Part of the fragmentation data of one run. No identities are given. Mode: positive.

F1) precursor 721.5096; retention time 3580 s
质荷比          相对强度 (%)
95.085       3
97.101       1
109.101      2
125.000      3
184.074      100
185.077      19
186.078      7
340.005      2
371.048      94
408.420      2
580.539      5

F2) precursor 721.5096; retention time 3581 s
质荷比          相对强度 (%)
183.990      41
184.958      7
185.972      3
371.036      100
479.401      1
579.784      4
580.603      28
597.629      1
703.682      1

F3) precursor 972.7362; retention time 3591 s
质荷比          相对强度 (%)
605.586      1
612.792      5
630.732      70
648.663      11
790.842      3
792.817      2
810.927      2
887.853      1
912.891      2
913.737      1
954.869      100
955.822      1

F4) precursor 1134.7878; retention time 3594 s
质荷比          相对强度 (%)
612.715      3
630.733      61
648.700      13
792.899      12
810.766      7
954.883      14
970.896      12
971.892      69
972.865      48
973.938      8
1058.892     3
1116.973     100

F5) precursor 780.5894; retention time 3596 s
质荷比          相对强度 (%)
91.054       3
93.070       4
95.086       5
105.070      3
107.086      3
109.101      3
119.086      4
121.102      3
131.086      3
133.102      4
135.117      2
145.101      2
146.982      6
147.117      2
184.074      37
250.254      2
251.258      2
264.269      13
265.273      9
294.316      4
295.319      6
296.323      2
356.296      4
387.290      51
388.294      100
389.297      66
390.278      8
391.322      47
392.293      14
393.297      20
394.300      10
575.500      3
597.485      9
639.573      53
721.483      5
762.571      2

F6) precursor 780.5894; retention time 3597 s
质荷比          相对强度 (%)
183.985      1
264.275      3
265.246      3
295.325      2
387.335      11
388.339      19
389.338      13
390.319      20
391.386      9
392.346      40
393.334      58
394.315      27
597.591      2
598.704      2
599.677      7
600.679      3
601.794      2
611.633      2
617.658      2
639.627      100
721.556      11
761.719      4
762.682      18

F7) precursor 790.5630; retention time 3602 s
质荷比          相对强度 (%)
98.984       1
120.966      3
124.938      1
125.000      6
127.004      1
146.982      2
164.009      2
167.980      6
184.074      100
185.077      25
185.990      3
186.078      15
187.082      2
262.254      6
264.269      2
280.263      1
327.226      2
329.243      2
343.194      1
441.238      8
443.254      3
463.218      2
465.237      1
506.262      7
508.279      2
649.514      1
747.489      3

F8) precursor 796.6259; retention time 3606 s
质荷比          相对强度 (%)
184.065      90
185.023      4
369.409      1
482.474      1
527.441      2
613.665      9
655.675      100
656.560      1
737.604      40
738.335      1
752.680      2
778.841      1

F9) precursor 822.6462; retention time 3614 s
质荷比          相对强度 (%)
183.980      32
184.978      2
639.612      8
681.632      100
682.290      3
762.958      1
763.603      31

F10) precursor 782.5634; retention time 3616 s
质荷比          相对强度 (%)
183.991      11
390.318      6
391.304      10
392.320      7
393.326      3
577.686      1
598.621      2
599.596      20
602.651      1
640.687      1
641.646      6
722.756      25
723.570      100
724.212      2
763.744      1
764.670      2

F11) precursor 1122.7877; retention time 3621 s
质荷比          相对强度 (%)
264.269      1
588.451      1
600.738      4
618.630      57
619.312      2
636.718      6
742.474      1
780.876      8
798.379      4
931.621      1
942.875      12
960.580      13
1103.864     1
1104.823     100
1105.698     1

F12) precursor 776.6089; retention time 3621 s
质荷比          相对强度 (%)
120.966      3
125.000      2
145.998      1
164.009      10
184.074      100
185.078      20
186.078      6
279.270      1
386.244      2
414.277      1
493.270      2
613.557      3
635.539      7
652.531      1
733.516      22

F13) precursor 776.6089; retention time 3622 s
质荷比          相对强度 (%)
184.004      100
184.993      25
185.996      7
385.296      15
386.244      3
390.394      3
392.345      43
414.392      2
493.425      1
511.457      2
591.719      13
613.638      1
634.716      1
635.729      9
651.684      6
652.712      11
653.670      5
678.682      1
732.597      5
733.597      67
734.253      2
758.606      9

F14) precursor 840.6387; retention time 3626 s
质荷比          相对强度 (%)
184.021      100
185.016      23
186.016      7
208.032      2
393.331      2
462.497      1
557.541      2
576.060      1
584.335      1
633.690      3
655.737      72
656.629      1
657.584      2
717.547      10
742.761      2
753.748      4
763.715      3
780.755      3
781.644      24
782.659      6
793.795      6
797.719      1
823.011      3
823.810      1

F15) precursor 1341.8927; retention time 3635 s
质荷比          相对强度 (%)
504.531      4
537.711      7
616.683      23
632.885      17
634.739      24
651.992      5
676.639      7
690.411      11
691.102      6
746.572      17
749.707      14
768.682      25
769.750      9
782.758      18
794.660      5
796.688      6
836.793      9
953.842      11
956.906      24
958.697      45
973.604      18
977.346      20
1029.719     28
1105.021     16
1120.029     21
1120.913     51
1137.207     11
1138.969     17
1139.871     16
1157.972     16
1178.855     13
1179.771     33
1239.249     18
1280.478     21
1323.950     100
1324.584     5

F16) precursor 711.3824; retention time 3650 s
质荷比          相对强度 (%)
223.068      1
319.323      25
337.272      100
339.987      24
563.588      3
564.602      30
565.602      8
585.694      3
586.610      24
587.669      8
666.284      3
691.339      1
692.676      5
694.219      54
694.971      1

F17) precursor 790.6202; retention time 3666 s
质荷比          相对强度 (%)
183.977      100
184.988      21
186.032      6
605.619      40
649.683      2
731.675      1
747.634      2

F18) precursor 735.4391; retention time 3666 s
质荷比          相对强度 (%)
183.977      100
184.992      20
185.979      5
265.211      1
292.276      1
294.273      6
321.994      21
322.993      6
361.403      11
362.385      25
371.116      3
379.319      28
380.395      69
496.527      1
497.367      2
551.605      2
589.700      14
590.703      7
611.633      15
612.721      9
717.242      3
718.116      6
719.294      41

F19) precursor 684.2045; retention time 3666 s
质荷比          相对强度 (%)
91.057       1
146.983      1
147.066      8
149.045      54
167.056      10
207.033      8
209.012      3
221.085      51
223.065      8
225.044      47
227.023      2
239.096      20
267.000      12
268.979      2
281.052      23
285.011      43
299.063      22
324.988      10
326.967      2
339.041      2
341.019      96
342.998      4
344.978      3
355.071      38
359.030      100
400.986      21
415.038      2
418.997      9
429.090      8
475.005      4

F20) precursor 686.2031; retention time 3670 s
质荷比          相对强度 (%)
149.045      67
150.044      10
151.042      13
167.056      10
221.085      71
222.085      17
223.080      24
225.044      50
226.043      15
227.039      13
239.096      26
267.000      9
281.052      19
283.049      15
285.010      30
286.010      14
287.007      19
299.063      19
301.059      13
341.019      90
342.019      53
343.017      96
355.071      57
356.072      39
357.069      63
359.029      100
360.030      54
361.027      100
400.986      10
401.987      11
402.984      22
420.994      9
429.090      24
430.090      16
431.089      43
477.002      14

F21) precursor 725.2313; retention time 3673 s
质荷比          相对强度 (%)
184.017      10
185.053      4
186.057      4
187.036      2
266.222      2
350.388      2
361.379      15
362.305      8
364.272      51
365.354      20
425.371      4
450.667      2
577.741      4
578.707      4
579.668      15
592.690      2
599.673      2
600.596      35
601.599      100
602.210      7
605.708      1
627.585      23
661.698      2
664.507      1
665.694      5
666.582      55
667.669      3
669.691      3
680.962      2
681.586      15
682.658      6
706.635      15
707.640      20
708.471      5
709.549      2
717.206      3

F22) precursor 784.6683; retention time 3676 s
质荷比          相对强度 (%)
125.000      2
146.982      19
184.074      100
264.269      3
579.536      9
601.518      17
725.510      11

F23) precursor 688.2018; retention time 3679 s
质荷比          相对强度 (%)
149.045      53
150.044      14
151.042      19
167.056      10
221.085      43
222.085      25
223.081      30
225.044      34
226.042      17
227.040      24
239.097      14
241.094      9
283.050      18
285.010      10
287.008      22
299.063      12
301.060      11
341.018      29
342.019      25
343.017      98
344.016      40
345.016      37
355.072      29
356.070      21
357.069      72
358.068      31
359.059      23
360.030      32
361.027      100
362.029      46
363.026      41
404.981      11
420.997      11
431.089      26
432.093      14
433.090      18

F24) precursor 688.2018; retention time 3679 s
质荷比          相对强度 (%)
222.080      2
267.212      1
295.326      3
297.253      2
325.091      1
339.371      10
341.163      5
342.181      5
343.089      13
344.174      7
345.094      4
355.150      5
356.142      9
357.109      21
358.122      13
359.223      11
360.201      2
361.209      4
363.054      2
389.395      8
405.474      2
415.481      2
429.177      14
430.199      21
431.188      100
432.194      51
433.170      82
447.306      4
448.407      2
449.249      2
628.750      1
653.730      13
655.341      4
669.881      6
670.803      7
671.730      66

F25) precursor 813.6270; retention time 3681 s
质荷比          相对强度 (%)
184.010      100
184.970      11
186.048      2
628.619      2
629.711      4
752.714      5
753.620      31
754.625      9
794.711      5
795.791      5

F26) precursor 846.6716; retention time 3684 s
质荷比          相对强度 (%)
184.020      19
399.319      1
464.433      3
490.404      5
492.447      1
659.701      2
660.798      5
661.677      100
662.506      2
663.679      2
684.628      2
705.671      11
723.583      5
748.807      1
771.440      1
786.740      6
787.624      48
788.670      31
802.953      1
803.618      14
828.776      6
829.691      2

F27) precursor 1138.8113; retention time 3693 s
质荷比          相对强度 (%)
264.200      1
265.334      1
615.810      2
616.898      2
632.779      15
633.813      27
634.799      32
650.702      1
651.808      3
652.810      4
794.941      1
795.833      4
796.823      6
813.947      1
814.902      2
956.856      2
957.930      4
958.952      16
975.099      1
976.287      4
977.023      9
1119.023     1
1120.938     100

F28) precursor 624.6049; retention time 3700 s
质荷比          相对强度 (%)
147.066      8
149.045      43
156.067      3
158.953      3
159.962      3
207.033      9
221.085      100
225.044      69
227.023      4
239.096      43
260.720      3
281.052      26
295.103      30
297.276      3
299.063      25
313.114      5
355.073      7
369.122      14
446.395      3
465.821      4

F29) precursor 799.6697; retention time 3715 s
质荷比          相对强度 (%)
184.032      100
184.967      4
186.001      2
504.473      1
657.709      4
658.748      22
739.717      2
740.703      1
781.798      18

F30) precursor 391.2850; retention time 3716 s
质荷比          相对强度 (%)
71.063       10
113.033      27
148.928      100
166.957      23
259.900      2
261.015      14
279.083      85
293.339      1
294.362      9
373.322      3
374.278      1

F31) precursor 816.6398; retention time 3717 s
质荷比          相对强度 (%)
183.978      100
184.986      25
185.960      9
505.466      1
552.555      1
631.627      10
633.701      2
675.536      1
757.578      22
773.695      3
798.800      4

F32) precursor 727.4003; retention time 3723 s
质荷比          相对强度 (%)
153.109      1
179.114      1
208.235      1
222.205      1
251.248      2
279.331      1
340.070      11
341.158      11
342.076      21
351.379      100
352.366      43
353.417      43
602.904      1
603.584      1
667.645      2
669.124      2
681.930      1
706.900      1
707.862      3
708.742      5
710.268      97
711.072      2

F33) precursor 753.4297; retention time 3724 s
质荷比          相对强度 (%)
163.998      3
361.323      13
362.352      10
364.411      11
365.324      5
389.417      2
390.377      4
392.353      52
393.362      34
414.366      13
415.360      4
441.418      2
459.368      4
460.392      1
484.477      2
589.675      4
590.668      2
605.673      1
606.696      4
607.748      2
611.717      7
612.749      10
627.686      5
628.688      64
629.686      33
630.694      4
655.715      2
668.923      2
693.564      7
694.651      7
709.669      100
710.652      53
734.684      5
735.676      15
736.603      1

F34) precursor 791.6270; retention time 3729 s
质荷比          相对强度 (%)
125.000      4
184.074      100
185.077      30
186.078      19
187.082      2

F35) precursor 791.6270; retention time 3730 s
质荷比          相对强度 (%)
184.014      100
184.993      32
186.006      14
186.977      1
526.560      1
731.599      1
747.739      2
748.729      2

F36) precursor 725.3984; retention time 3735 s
质荷比          相对强度 (%)
151.142      1
179.207      1
333.342      26
339.990      23
351.363      100
706.744      2
707.798      10
708.424      34

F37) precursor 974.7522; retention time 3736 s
质荷比          相对强度 (%)
112.986      6
184.074      100
224.980      16
265.990      8
266.990      91
309.889      7
337.357      7
345.245      6
392.202      19
414.302      7
431.075      8
452.893      6
479.186      6
490.185      6
534.009      6
540.612      8
685.909      7
871.847      7

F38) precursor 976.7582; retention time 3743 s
质荷比          相对强度 (%)
392.187      2
393.197      1
616.771      1
632.745      11
633.785      23
634.732      34
650.839      2
651.716      3
652.750      10
768.781      1
796.935      4
808.648      1
811.621      1
814.705      4
917.055      3
941.935      1
958.807      100
959.650      3
968.134      1

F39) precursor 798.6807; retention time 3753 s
质荷比          相对强度 (%)
184.005      100
185.049      14
186.105      3
340.066      1
358.050      1
504.458      2
506.515      1
591.722      3
613.741      2
615.153      2
615.760      3
618.797      9
636.745      5
656.819      4
657.693      77
658.518      1
738.687      7
739.701      22
754.719      3
755.679      9
779.978      4
780.764      39
781.771      1

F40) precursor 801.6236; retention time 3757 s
质荷比          相对强度 (%)
184.021      23
185.021      3
659.841      11
660.739      100
677.760      2
741.610      2
782.832      2
783.800      3

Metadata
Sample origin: Homo sapiens
Mass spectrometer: LTQ Orbitrap Velos
Run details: method: lipidomics LC-MS/MS, positive mode, HSS T3, LTQ Orbitrap Velos; time: 48 h; treatment: mock infection (no virus); material: primary lung fibroblasts
Dataset: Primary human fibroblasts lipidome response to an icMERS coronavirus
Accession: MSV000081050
